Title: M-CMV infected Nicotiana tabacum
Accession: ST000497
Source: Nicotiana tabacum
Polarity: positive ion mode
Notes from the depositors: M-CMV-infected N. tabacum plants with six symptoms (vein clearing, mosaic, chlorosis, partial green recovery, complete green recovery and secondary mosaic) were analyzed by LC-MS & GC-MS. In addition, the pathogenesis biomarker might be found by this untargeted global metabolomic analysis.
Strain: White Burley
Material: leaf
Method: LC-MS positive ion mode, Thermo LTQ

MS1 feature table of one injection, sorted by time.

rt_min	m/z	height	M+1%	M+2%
1.25	630.9	1.7e4	-	-
1.25	632.8	1.4e4	-	-
1.25	439.1	4.2e4	-	-
1.25	522.1	3.0e4	-	-
1.25	80.2	1.9e4	-	-
1.25	436.1	1.4e4	-	-
1.25	615.0	1.4e4	26	-
1.26	110.8	5.9e4	-	-
1.26	174.2	2.1e4	-	-
1.26	82.2	1.6e4	-	-
1.27	170.1	5.2e4	-	-
1.27	225.0	3.8e4	-	-
1.27	145.1	3.6e4	-	-
1.27	190.2	3.4e4	-	-
1.27	363.9	3.1e4	21	-
1.27	352.3	2.5e4	-	-
1.27	138.1	2.0e4	-	-
1.27	403.7	1.8e4	-	-
1.27	838.5	1.7e4	-	-
1.28	215.1	5.7e4	-	-
1.28	406.9	4.3e4	-	-
1.28	316.2	2.7e4	17	-
1.28	315.4	1.4e4	-	-
1.28	230.2	1.5e4	-	-
1.28	303.4	1.3e4	-	-
1.29	214.2	5.4e4	-	-
1.29	292.2	3.2e4	-	-
1.30	160.2	4.4e4	-	-
1.30	152.1	2.3e4	-	-
1.30	295.6	2.1e4	-	-
1.30	344.3	1.5e4	-	-
1.30	401.1	1.4e4	-	-
1.31	200.1	3.8e4	-	-
1.31	241.2	3.2e4	-	-
1.31	245.1	2.7e4	-	-
1.31	360.4	2.0e4	-	-
1.31	227.1	2.0e4	-	-
1.31	246.1	1.9e4	-	-
1.31	338.3	1.8e4	-	-
1.31	361.4	1.5e4	-	-
